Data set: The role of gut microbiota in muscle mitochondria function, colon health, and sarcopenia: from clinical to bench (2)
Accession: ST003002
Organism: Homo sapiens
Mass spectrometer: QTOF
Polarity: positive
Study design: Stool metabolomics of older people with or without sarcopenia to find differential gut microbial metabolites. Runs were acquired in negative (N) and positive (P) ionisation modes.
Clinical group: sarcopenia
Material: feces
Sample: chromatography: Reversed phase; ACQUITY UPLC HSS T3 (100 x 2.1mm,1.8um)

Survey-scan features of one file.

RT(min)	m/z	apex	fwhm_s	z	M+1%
0.68	278.952	8.0e3	2	1	15
0.68	327.904	2.6e3	2	-	-
0.68	360.955	2.5e3	2	-	-
0.68	112.896	2.0e3	2	-	-
0.69	376.929	8.8e3	4	1	16
0.69	300.946	2.9e3	3	-	-
0.69	139.915	2.9e3	2	-	-
0.70	316.920	1.5e4	3	1	5
0.70	218.943	5.4e3	3	-	-
0.70	398.922	2.3e3	2	-	-
0.70	223.024	2.0e3	4	-	-
0.70	136.940	4.4e4	3	1	1
0.70	332.894	2.2e4	2	1	4
0.70	234.917	1.6e4	3	1	4
0.70	512.873	5.4e3	3	-	-
0.70	414.897	5.4e3	3	-	-
0.70	610.849	4.4e3	2	-	-
0.70	626.823	3.6e3	2	-	-
0.70	496.899	2.7e3	3	-	-
0.70	594.876	2.4e3	3	-	-
0.70	430.870	1.9e3	3	-	-
0.71	528.847	4.5e3	2	-	-
0.75	296.066	4.0e3	2	-	-
0.75	112.896	2.6e3	3	-	-
0.75	145.170	1.2e4	2	-	-
0.75	86.097	8.2e3	3	-	-
0.79	332.894	6.2e3	3	1	5
0.79	234.917	4.5e3	3	-	-
0.79	316.920	2.8e3	3	-	-
0.79	528.847	1.9e3	2	-	-
0.80	235.202	2.8e4	2	1	9
0.80	203.087	2.2e4	4	1	6
0.81	104.108	1.4e5	2	1	4
0.81	170.058	4.9e4	2	1	4
0.81	182.058	1.5e4	2	-	-
0.81	301.152	1.0e4	1	-	-
0.81	146.154	8.2e3	2	1	8
0.81	247.201	6.9e3	2	-	-
0.81	198.089	6.8e3	2	-	-
0.81	176.010	5.5e3	1	-	-
0.81	307.105	5.0e3	2	-	-
0.82	94.065	2.1e4	2	1	6
0.82	179.147	8.8e3	3	1	7
0.83	165.131	3.2e4	4	1	5
0.83	138.055	2.4e4	2	-	-
0.83	291.228	2.3e4	2	1	11
0.83	303.228	1.3e4	2	1	14
0.83	145.134	1.2e4	3	1	7
0.83	297.180	5.0e3	2	-	-
0.83	141.065	3.2e3	3	-	-
0.84	160.134	7.3e5	3	1	6
0.84	132.102	2.7e4	3	1	5
0.84	144.102	1.9e4	3	1	7
0.84	146.117	6.3e3	3	1	8
0.84	118.086	5.3e3	2	-	-
0.84	155.082	4.8e3	3	-	-
0.84	139.053	2.3e3	1	-	-
0.85	101.060	8.7e3	3	-	-
0.85	176.128	8.6e3	2	1	8
0.85	230.186	4.6e3	2	-	-
0.85	187.180	2.7e3	2	-	-
0.85	194.118	2.4e3	3	-	-
0.85	186.087	1.9e3	2	-	-
0.85	180.102	4.2e3	2	-	-
0.85	210.112	4.2e3	2	-	-
0.85	226.144	3.4e3	2	-	-
0.85	209.128	1.9e3	3	-	-
0.88	146.165	1.2e4	2	1	7
0.88	170.057	9.5e3	2	-	-
0.88	182.058	4.9e3	2	-	-
0.88	203.087	3.0e3	3	-	-
0.88	274.069	2.6e3	2	-	-
0.88	176.011	2.3e3	2	-	-
0.88	129.138	1.9e3	4	-	-
0.89	239.026	3.8e4	4	1	15
0.89	161.011	1.1e4	4	1	13
0.89	381.037	1.8e3	3	1	36
0.90	255.004	5.5e4	9	1	4
0.90	86.097	3.6e4	3	1	3
0.90	176.989	3.3e4	9	1	4
0.90	145.170	9.3e3	3	-	-
0.90	90.006	6.6e3	7	-	-
0.90	129.013	4.0e3	6	-	-
0.90	82.494	2.7e3	6	-	-
0.90	103.123	2.4e3	4	-	-
0.90	121.501	2.3e3	6	-	-
0.90	188.176	1.1e4	3	1	9
0.91	104.107	2.5e4	4	-	-
0.92	287.244	6.2e3	3	1	13
0.92	202.191	2.5e3	3	-	-
0.93	101.004	3.8e3	14	-	-
0.93	209.128	2.2e3	4	-	-
0.94	169.097	1.9e3	3	-	-
0.95	165.131	1.2e4	3	1	6
0.95	94.065	1.0e4	3	1	6
0.95	137.002	4.1e3	13	-	-
0.95	90.483	3.7e3	12	-	-
0.95	143.118	3.6e3	2	-	-
0.95	58.988	3.2e3	14	-	-
0.95	84.081	2.6e3	4	-	-
0.95	124.039	1.9e3	4	-	-
0.95	72.081	2.4e4	2	1	3
0.95	161.130	6.3e3	2	-	-
0.95	144.102	2.6e3	3	-	-
0.95	257.977	2.3e3	6	-	-
0.96	97.995	1.2e4	12	-	-
0.96	132.102	4.5e3	5	1	8
0.96	118.086	2.4e3	3	-	-
0.96	100.076	2.1e3	3	-	-
0.97	140.071	3.7e3	2	-	-
0.97	138.092	3.3e3	3	-	-
0.97	63.999	2.6e3	13	-	-
0.98	110.060	7.4e3	2	-	-
0.98	192.962	3.6e3	8	1	11
0.98	105.982	1.9e3	7	-	-
0.99	79.022	4.1e5	12	1	1
0.99	251.975	7.3e3	7	1	8
0.99	101.060	6.7e3	4	-	-
1.00	160.134	5.7e5	3	1	5
1.00	265.111	5.5e3	3	1	11
1.00	122.072	5.3e3	3	-	-
1.01	146.154	1.3e4	3	1	8
1.01	146.117	5.4e3	3	1	7
1.02	179.147	1.6e4	3	1	8
1.03	86.097	1.4e5	3	1	3
1.03	145.134	4.7e4	2	1	5
1.03	128.107	5.0e3	3	1	9
1.04	155.082	5.9e3	3	-	-
1.04	171.150	3.6e3	2	-	-
1.04	175.144	3.0e3	3	-	-
1.04	137.071	1.9e3	2	-	-
1.05	152.107	3.1e3	3	-	-
1.05	223.107	1.9e3	3	-	-
1.05	194.118	6.7e3	3	-	-
1.05	196.133	2.6e3	3	-	-
1.08	139.050	5.9e3	3	1	6
1.08	187.180	4.9e3	3	1	10
1.10	230.186	1.4e4	3	1	10
1.12	124.039	3.4e4	2	-	-
1.12	210.113	1.7e4	3	1	12
1.12	226.144	1.6e4	2	-	-
1.12	180.102	6.7e3	6	1	14
1.12	150.058	4.2e3	2	-	-
1.12	227.143	2.2e3	2	-	-
1.13	137.046	3.9e4	3	1	4
1.13	136.062	1.3e4	3	-	-
1.13	182.081	1.0e4	3	1	9
1.13	136.075	4.9e3	3	-	-
1.13	200.103	3.7e3	3	-	-
1.13	152.057	3.1e3	3	-	-
1.13	269.150	2.8e3	3	-	-
1.13	286.129	2.6e3	3	-	-
1.13	224.092	2.5e3	3	-	-
1.13	299.160	2.4e3	3	-	-
1.13	165.054	2.3e3	3	-	-
1.13	159.028	1.9e3	3	-	-
1.14	145.134	1.8e4	3	-	-
1.14	176.128	1.4e4	3	1	8
1.14	260.124	3.5e3	5	1	14
1.14	128.107	2.5e3	3	-	-
1.14	165.131	4.5e3	11	-	-
1.14	166.086	3.3e3	3	-	-
1.14	69.070	2.5e3	3	-	-
1.14	220.119	2.0e3	4	-	-
1.15	209.128	6.9e3	5	-	-
1.16	251.975	3.6e3	4	-	-
1.16	164.107	2.3e3	6	-	-
1.16	192.961	1.9e3	6	-	-
1.17	153.035	2.3e4	2	1	6
1.17	125.040	8.7e3	3	-	-
1.17	97.045	3.9e3	3	-	-
1.17	170.061	3.4e3	3	-	-
1.18	239.139	4.0e3	5	-	-
1.19	159.150	1.5e5	4	1	7
1.19	142.123	9.0e3	4	1	9
1.20	86.097	1.5e5	3	1	3
1.20	132.102	9.7e4	3	1	4
1.20	214.119	1.5e4	4	1	8
1.20	230.070	3.3e3	3	-	-
1.21	228.160	2.3e4	4	-	-
1.21	122.096	5.9e3	6	1	9
1.21	229.160	2.8e3	5	-	-
1.22	202.144	1.3e4	6	-	-
1.24	142.098	1.8e4	4	1	5
1.24	72.081	2.3e3	4	-	-
1.24	190.144	9.5e3	4	1	8
1.24	161.007	3.3e3	4	-	-
1.25	174.124	3.2e4	4	1	5
1.25	194.118	1.7e4	4	1	11
1.25	178.090	4.9e3	3	1	9
1.27	196.097	9.7e4	4	1	6
1.27	226.107	2.0e4	5	1	8
1.27	189.160	4.6e3	5	-	-
1.28	224.128	4.4e3	6	-	-
1.28	96.044	3.4e3	5	-	-
1.29	189.043	5.8e3	3	1	9
1.29	137.046	5.7e3	4	-	-
1.30	218.139	6.4e3	5	1	10
1.30	264.109	2.7e3	6	-	-
1.31	121.064	3.6e3	2	-	-
